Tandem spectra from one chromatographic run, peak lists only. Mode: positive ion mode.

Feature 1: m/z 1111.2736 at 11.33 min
peak_mz RA
309.2785 203
310.2812 55
311.2873 30
339.3245 124
340.3282 36
365.3389 23
1080.2600 27
1108.2892 35
1108.7838 45
1111.2722 999

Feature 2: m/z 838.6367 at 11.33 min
peak_mz RA
837.5463 7
838.6393 999

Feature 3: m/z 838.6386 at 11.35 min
peak_mz RA
836.5750 5
838.6384 999

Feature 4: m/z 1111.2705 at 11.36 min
peak_mz RA
309.2776 262
310.2815 64
337.3123 27
339.3261 113
340.3312 26
1108.7333 41
1109.0659 27
1109.2974 29
1109.3883 27
1111.2716 999

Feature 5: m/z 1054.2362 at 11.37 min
peak_mz RA
283.2630 93
309.2800 425
310.2843 144
311.2928 107
339.3231 113
1051.2555 80
1051.6647 113
1052.2174 172
1052.7059 164
1054.2354 999

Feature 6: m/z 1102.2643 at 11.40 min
peak_mz RA
265.2484 44
309.2788 350
310.2812 112
339.3287 70
1098.2716 218
1098.7668 313
1099.2705 178
1099.7683 97
1100.2949 40
1102.2689 999

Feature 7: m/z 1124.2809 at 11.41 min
peak_mz RA
309.2789 242
310.2824 93
365.3374 74
1044.7391 86
1045.2272 62
1120.2778 110
1120.7742 236
1121.2684 68
1121.7650 73
1124.2781 999

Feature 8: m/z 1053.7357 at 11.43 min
peak_mz RA
309.2770 309
310.2780 71
311.2896 110
339.3286 84
340.3269 62
1050.7129 102
1051.7019 110
1052.0458 78
1052.2118 156
1053.7341 999

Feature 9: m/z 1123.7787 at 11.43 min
peak_mz RA
309.2788 442
310.2849 116
365.3485 93
1045.2365 104
1119.7731 224
1120.2704 492
1120.7896 275
1121.2855 116
1121.7653 121
1123.7761 999

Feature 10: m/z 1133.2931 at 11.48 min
peak_mz RA
309.2774 362
310.2806 55
339.3260 45
1053.7444 65
1054.2347 70
1054.7347 42
1067.2461 34
1101.7628 39
1133.2860 999

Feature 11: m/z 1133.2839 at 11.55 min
peak_mz RA
309.2827 171
310.2763 48
339.3282 58
340.3352 42
1053.7319 61
1054.2340 50
1054.7472 48
1130.2874 46
1130.7379 44
1133.2847 999

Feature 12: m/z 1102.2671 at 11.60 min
peak_mz RA
309.2773 444
310.2848 95
339.3271 157
365.3407 66
1098.2679 184
1098.7684 198
1099.2747 97
1099.7522 84
1100.2698 78
1102.2660 999

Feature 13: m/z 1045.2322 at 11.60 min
peak_mz RA
309.2772 225
310.2773 157
311.2938 94
339.3228 55
1041.7169 89
1042.7113 103
1043.2531 47
1043.7092 74
1045.2354 999

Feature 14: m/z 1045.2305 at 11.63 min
peak_mz RA
283.2599 54
309.2782 290
310.2831 83
311.2930 94
339.3253 74
1041.7268 67
1042.3480 49
1042.7020 56
1043.7133 71
1045.2343 999

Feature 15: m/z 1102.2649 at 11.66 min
peak_mz RA
309.2779 284
310.2826 65
339.3271 58
365.3395 48
1098.2660 173
1098.7686 209
1099.2677 154
1099.7762 61
1100.7430 57
1102.2673 999

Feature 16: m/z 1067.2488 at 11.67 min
peak_mz RA
309.2780 153
310.2833 38
311.2954 23
339.3251 54
1063.7269 21
1064.2604 21
1064.3652 23
1064.6976 27
1065.6949 24
1067.2452 999

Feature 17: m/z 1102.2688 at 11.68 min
peak_mz RA
309.2776 200
310.2812 47
339.3235 57
365.3443 60
1098.2612 167
1098.7653 246
1099.2745 150
1099.7689 85
1100.7388 49
1102.2675 999

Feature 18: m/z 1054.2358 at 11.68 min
peak_mz RA
309.2813 205
311.2902 70
312.2979 55
339.3284 54
1050.7068 74
1051.6938 55
1051.7394 78
1052.2173 79
1052.7241 82
1054.2368 999

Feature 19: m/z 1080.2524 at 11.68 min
peak_mz RA
309.2756 274
310.2821 101
365.3387 68
1075.7347 56
1076.2504 472
1076.7499 491
1077.2574 266
1077.7472 114
1078.7045 66
1080.2529 999

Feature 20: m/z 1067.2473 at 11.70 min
peak_mz RA
309.2797 153
310.2771 26
311.2942 30
339.3236 68
1063.6951 15
1064.7296 21
1065.0308 16
1065.2676 18
1065.7142 23
1067.2438 999

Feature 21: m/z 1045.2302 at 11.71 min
peak_mz RA
309.2788 113
310.2801 30
339.3273 46
1041.6897 32
1042.2231 38
1042.6991 30
1043.2345 34
1043.3531 55
1043.7101 56
1045.2335 999

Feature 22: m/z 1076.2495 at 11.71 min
peak_mz RA
309.2793 282
310.2816 63
311.2922 67
339.3265 61
1045.2172 51
1072.7225 66
1073.7343 85
1074.2241 82
1074.7283 132
1076.2521 999

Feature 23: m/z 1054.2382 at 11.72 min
peak_mz RA
309.2781 197
310.2859 77
311.2935 38
339.3285 64
1051.0428 79
1051.3837 44
1051.7084 93
1052.2242 67
1052.7369 75
1054.2361 999

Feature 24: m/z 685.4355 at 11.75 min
peak_mz RA
685.4355 999

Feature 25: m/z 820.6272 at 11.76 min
peak_mz RA
685.4442 13
820.6284 999

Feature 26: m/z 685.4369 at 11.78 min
peak_mz RA
685.4357 999

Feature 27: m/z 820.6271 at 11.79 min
peak_mz RA
156.1072 11
162.1000 16
163.0940 15
685.4315 90
686.4339 27
820.6281 999

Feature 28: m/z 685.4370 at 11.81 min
peak_mz RA
685.4369 999

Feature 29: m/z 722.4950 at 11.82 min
peak_mz RA
495.2626 86
496.2737 34
551.3286 125
607.3912 108
608.3989 34
663.4586 67
664.4603 45
685.4368 999
686.4408 203

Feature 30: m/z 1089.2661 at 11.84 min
peak_mz RA
309.2763 103
310.2793 28
339.3275 32
340.3296 20
1085.7452 20
1086.2981 20
1086.3759 21
1086.7239 28
1087.7325 32
1089.2609 999

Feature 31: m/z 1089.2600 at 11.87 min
peak_mz RA
309.2770 109
310.2816 48
339.3239 41
340.3283 23
1085.7567 21
1086.2592 22
1087.2633 25
1087.3726 22
1087.7191 25
1089.2620 999

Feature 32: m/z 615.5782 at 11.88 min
peak_mz RA
613.4293 203
615.5814 999

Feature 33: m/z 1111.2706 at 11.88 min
peak_mz RA
309.2789 132
339.3258 41
1108.3140 26
1108.3967 39
1108.7227 35
1108.7825 34
1109.0568 40
1109.3734 23
1109.7444 42
1111.2723 999

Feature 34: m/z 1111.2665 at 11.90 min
peak_mz RA
309.2755 99
310.2823 35
339.3283 51
1031.7262 31
1032.2341 25
1045.2228 31
1079.7518 24
1108.7667 36
1109.7465 35
1111.2725 999

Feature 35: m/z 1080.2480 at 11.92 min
peak_mz RA
309.2792 187
1075.7395 56
1076.2493 333
1076.7549 607
1077.0316 47
1077.2626 203
1077.7415 104
1078.2446 78
1078.7411 42
1080.2574 999

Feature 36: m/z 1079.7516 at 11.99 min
peak_mz RA
309.2760 206
310.2794 94
1044.7274 62
1075.7451 290
1076.2462 901
1076.7542 686
1077.2512 311
1077.7561 164
1079.7557 999

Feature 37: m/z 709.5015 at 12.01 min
peak_mz RA
641.5107 999
642.5154 532
643.5206 110

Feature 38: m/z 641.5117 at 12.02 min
peak_mz RA
101.0685 54
283.2601 70
311.2907 56
638.6052 43
641.5091 999

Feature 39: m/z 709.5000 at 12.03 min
peak_mz RA
90.9764 48
641.5103 999
642.5156 375
643.5173 106

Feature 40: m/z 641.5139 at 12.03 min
peak_mz RA
283.2605 36
311.2961 30
641.5112 999

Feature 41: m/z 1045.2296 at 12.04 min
peak_mz RA
309.2790 168
339.3252 25
1041.6873 36
1042.0179 31
1042.2430 27
1042.7223 45
1043.1992 31
1043.2490 34
1043.7277 48
1045.2290 999

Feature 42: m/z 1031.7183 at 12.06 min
peak_mz RA
309.2782 135
1027.6859 85
1028.0223 67
1028.6937 110
1029.0098 90
1029.3466 91
1029.7019 163
1030.0156 70
1030.2135 137
1031.7228 999

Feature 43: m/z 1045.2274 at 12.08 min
peak_mz RA
283.2615 32
309.2786 104
311.2854 23
339.3223 55
1041.2323 25
1041.7343 30
1042.7356 46
1043.3750 41
1043.7217 65
1045.2329 999

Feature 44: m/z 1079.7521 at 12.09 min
peak_mz RA
309.2760 151
310.2769 52
365.3413 48
1045.7269 49
1075.7451 346
1076.2487 799
1076.7543 505
1077.2582 334
1077.7440 184
1079.7520 999

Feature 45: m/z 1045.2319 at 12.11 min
peak_mz RA
309.2773 90
310.2803 30
339.3246 29
1041.6831 31
1042.3591 36
1042.7048 44
1043.0270 28
1043.3571 29
1043.7280 40
1045.2319 999

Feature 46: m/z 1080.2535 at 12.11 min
peak_mz RA
309.2799 272
310.2815 45
339.3238 59
1076.2515 346
1076.7524 462
1077.2474 280
1077.7396 105
1078.2802 57
1078.3350 53
1080.2542 999

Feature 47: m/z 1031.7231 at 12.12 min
peak_mz RA
309.2816 143
311.2896 57
795.5331 52
1028.0187 60
1028.3613 60
1028.6913 142
1029.2107 93
1029.7031 201
1030.1888 71
1031.7211 999

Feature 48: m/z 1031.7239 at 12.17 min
peak_mz RA
309.2739 143
310.2817 77
311.2946 126
1028.0248 58
1028.6890 71
1029.0358 52
1029.3579 67
1029.7076 153
1030.2147 106
1031.7214 999

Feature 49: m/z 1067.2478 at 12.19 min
peak_mz RA
309.2781 79
310.2832 21
339.3266 32
340.3282 11
1063.7035 10
1064.2472 13
1064.7081 27
1065.2628 15
1065.7141 25
1067.2449 999

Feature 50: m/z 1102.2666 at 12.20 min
peak_mz RA
309.2787 175
365.3384 28
1066.7393 31
1067.2311 36
1098.2671 109
1098.7634 193
1099.2657 63
1099.7612 30
1100.3862 34
1102.2699 999

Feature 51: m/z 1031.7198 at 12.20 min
peak_mz RA
309.2788 111
1027.7000 43
1028.3427 79
1028.7026 75
1029.0232 63
1029.2092 55
1029.3690 49
1029.7050 140
1030.2047 108
1031.7206 999

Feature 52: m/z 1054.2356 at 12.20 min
peak_mz RA
309.2761 131
310.2785 38
311.2900 47
339.3241 35
1050.7037 68
1051.7239 90
1052.0315 36
1052.2239 73
1052.7249 89
1054.2354 999

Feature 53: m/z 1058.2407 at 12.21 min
peak_mz RA
309.2772 190
1053.7333 104
1054.2396 722
1054.7389 999
1055.2421 416
1055.7434 313
1056.0154 57
1056.2451 71
1056.7321 79
1058.2421 964

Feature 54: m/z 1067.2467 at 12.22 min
peak_mz RA
309.2777 71
310.2797 10
311.2921 15
339.3199 26
1064.2413 15
1064.7469 24
1065.2339 13
1065.3824 24
1065.7360 24
1067.2455 999

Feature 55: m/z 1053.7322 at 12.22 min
peak_mz RA
309.2808 155
310.2784 48
311.2952 53
339.3263 48
1050.3619 54
1050.7029 101
1051.3602 54
1051.7140 105
1052.2133 104
1053.7329 999

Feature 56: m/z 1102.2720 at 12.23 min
peak_mz RA
309.2796 193
1067.2576 64
1098.2614 102
1098.7655 260
1099.2704 140
1099.7504 90
1100.0542 37
1100.3861 37
1100.7334 53
1102.2668 999

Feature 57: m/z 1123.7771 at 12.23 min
peak_mz RA
309.2797 182
1044.7311 75
1045.2274 113
1053.7465 57
1119.8027 81
1120.2787 229
1120.7856 139
1121.2979 99
1121.7926 72
1123.7791 999

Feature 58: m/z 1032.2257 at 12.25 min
peak_mz RA
309.2814 61
866.6719 61
867.6749 47
1028.0226 41
1028.3615 58
1028.6938 79
1029.7004 70
1030.2039 70
1030.6777 59
1032.2206 999

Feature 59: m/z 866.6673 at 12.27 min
peak_mz RA
629.5203 24
807.6024 32
863.6242 26
864.6309 21
866.6713 999

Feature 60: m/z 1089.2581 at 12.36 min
peak_mz RA
309.2787 59
339.3309 33
1085.3635 15
1085.7428 16
1086.3909 21
1086.7375 23
1087.0619 21
1087.3977 18
1087.7335 16
1089.2592 999

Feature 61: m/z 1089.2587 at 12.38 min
peak_mz RA
309.2763 70
339.3236 21
525.3768 13
1085.7102 19
1085.7648 22
1086.2704 15
1086.7208 34
1087.0544 26
1087.3813 19
1089.2603 999

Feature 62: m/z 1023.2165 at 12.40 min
peak_mz RA
309.2768 116
1019.2251 79
1019.3391 61
1019.7042 80
1019.9970 86
1020.2065 69
1020.3226 58
1021.2048 55
1021.7148 70
1023.2164 999

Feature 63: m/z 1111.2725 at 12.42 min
peak_mz RA
309.2787 52
339.3252 37
1044.7207 33
1045.2378 29
1108.0619 28
1108.7523 27
1109.2698 32
1109.3761 29
1109.7578 49
1111.2688 999

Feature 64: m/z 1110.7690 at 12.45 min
peak_mz RA
309.2785 55
310.2793 39
339.3217 68
1032.2327 36
1044.7325 44
1045.2311 35
1107.7728 41
1108.2560 58
1108.7329 46
1110.7646 999

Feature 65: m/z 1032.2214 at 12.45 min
peak_mz RA
309.2798 61
1028.3663 48
1028.6993 97
1029.0189 68
1029.2129 44
1029.3457 37
1029.6952 108
1030.1998 79
1030.7043 71
1032.2216 999

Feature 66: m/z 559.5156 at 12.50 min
peak_mz RA
559.5182 999

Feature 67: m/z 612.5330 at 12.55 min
peak_mz RA
152.9603 41
283.2605 58
311.2954 42
609.3421 525
610.3389 476
612.5327 999

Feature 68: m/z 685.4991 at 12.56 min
peak_mz RA
617.5108 999
618.5179 304
619.5164 99

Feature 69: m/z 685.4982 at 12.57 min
peak_mz RA
90.9759 41
617.5120 999
618.5150 383
619.5162 74
682.5776 38

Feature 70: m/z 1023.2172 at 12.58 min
peak_mz RA
309.2779 175
310.2792 47
1019.6947 67
1020.2307 38
1020.3505 32
1020.7258 42
1021.3443 35
1021.7029 92
1023.2197 999

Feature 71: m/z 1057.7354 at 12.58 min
peak_mz RA
309.2758 130
1053.7333 564
1054.2335 999
1054.7423 666
1055.2363 420
1055.7378 147
1057.7327 787

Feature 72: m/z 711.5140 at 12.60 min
peak_mz RA
90.9749 46
327.2241 75
643.5287 999
644.5283 478
645.5379 129

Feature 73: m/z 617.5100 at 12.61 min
peak_mz RA
477.9871 45
539.9988 92
558.0140 60
614.4341 103
615.4352 56
615.5757 97
617.5115 999

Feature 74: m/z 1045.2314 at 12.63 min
peak_mz RA
309.2732 84
1041.7188 25
1043.7228 24
1045.2317 999

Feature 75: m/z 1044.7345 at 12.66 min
peak_mz RA
309.2787 77
1041.2435 35
1042.0172 35
1042.7306 30
1043.0227 39
1043.2118 41
1044.7300 999

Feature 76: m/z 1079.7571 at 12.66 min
peak_mz RA
309.2782 144
365.3411 65
1075.7520 336
1076.2443 699
1076.7573 601
1077.2498 309
1077.7468 71
1078.2495 80
1079.7472 999

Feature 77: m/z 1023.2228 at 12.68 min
peak_mz RA
309.2772 130
1019.2078 52
1019.7088 116
1020.0018 52
1020.3360 58
1021.2077 110
1021.7036 117
1023.2222 999

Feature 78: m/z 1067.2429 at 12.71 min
peak_mz RA
309.2768 69
310.2795 13
339.3269 37
1063.7035 16
1064.2330 19
1064.3662 12
1064.7318 16
1065.0392 13
1065.7253 24
1067.2452 999

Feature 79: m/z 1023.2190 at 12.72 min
peak_mz RA
309.2815 74
339.3217 28
822.8820 25
1019.2158 29
1019.7089 49
1020.2081 30
1020.7059 39
1021.3528 27
1021.6849 39
1023.2178 999

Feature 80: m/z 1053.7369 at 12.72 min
peak_mz RA
309.2739 149
1049.6677 93
1049.7461 65
1050.3629 72
1050.7150 115
1051.0223 95
1051.2222 123
1051.7258 170
1052.2302 181
1053.7318 999

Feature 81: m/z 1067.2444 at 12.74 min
peak_mz RA
133.0795 13
309.2773 47
339.3235 25
1063.7451 14
1064.6974 15
1064.7610 20
1065.0386 15
1065.2520 14
1065.3557 17
1067.2455 999

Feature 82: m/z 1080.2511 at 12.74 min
peak_mz RA
309.2788 153
1076.2474 277
1076.7510 275
1077.2596 222
1077.7560 84
1078.2252 42
1078.7487 36
1080.2515 999

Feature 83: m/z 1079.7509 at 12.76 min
peak_mz RA
309.2783 124
1075.7505 279
1076.2474 586
1076.7524 561
1077.2559 241
1077.7556 126
1079.7557 999

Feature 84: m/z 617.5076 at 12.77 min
peak_mz RA
339.2898 201
415.9825 206
540.0013 389
614.4279 290
617.5087 999

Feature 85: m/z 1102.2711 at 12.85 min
peak_mz RA
309.2795 110
1098.2634 138
1098.7642 170
1099.2710 85
1100.7686 53
1102.2646 999

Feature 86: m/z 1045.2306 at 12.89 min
peak_mz RA
309.2801 70
310.2784 19
339.3288 21
1041.7196 18
1042.3685 26
1042.6860 35
1043.0410 21
1043.3517 29
1043.7089 36
1045.2318 999

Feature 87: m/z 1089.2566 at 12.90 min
peak_mz RA
309.2802 61
339.3247 34
1023.2178 31
1058.2338 21
1085.7203 18
1086.7357 38
1087.0513 18
1087.3790 20
1087.7211 26
1089.2582 999

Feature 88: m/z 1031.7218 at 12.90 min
peak_mz RA
309.2790 49
1027.6686 42
1028.3369 69
1028.6902 144
1029.2067 41
1029.3641 40
1029.7073 131
1030.0087 40
1030.2170 73
1031.7209 999

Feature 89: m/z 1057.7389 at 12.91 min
peak_mz RA
309.2797 131
365.3430 39
1023.2214 51
1053.7296 299
1054.2351 835
1054.3663 40
1054.7393 578
1055.2400 301
1055.7291 152
1057.7391 999

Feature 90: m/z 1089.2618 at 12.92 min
peak_mz RA
309.2774 54
1022.7180 24
1023.2138 18
1086.7336 26
1087.0663 22
1087.3949 18
1087.7368 32
1089.2588 999

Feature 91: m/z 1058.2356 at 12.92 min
peak_mz RA
309.2772 105
1022.7224 41
1023.2230 64
1054.2389 491
1054.7357 466
1055.2422 233
1055.7339 74
1056.7128 56
1058.2404 999

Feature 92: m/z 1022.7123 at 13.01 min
peak_mz RA
309.2747 86
339.3250 62
1018.6847 54
1019.0029 54
1019.2202 49
1019.7053 55
1020.3323 57
1020.6789 61
1021.0049 100
1022.7153 999

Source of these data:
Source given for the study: food metagenome
Instrument: maXis
Study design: Food and beverage samples from Italy, including plants, insects, dairy and processed foods, were profiled by untargeted LC-MS/MS after ethanol-water extraction. The design is a survey of many food types, with no treatment groups.
Run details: food source: plant; method: C18 reverse phase, positive ESI, maXis Impact HD; extract: ethanol-water (19:1); material: peanut
Project: GFOP - Food - Italy - Italy plate2
Keywords: food, Italy
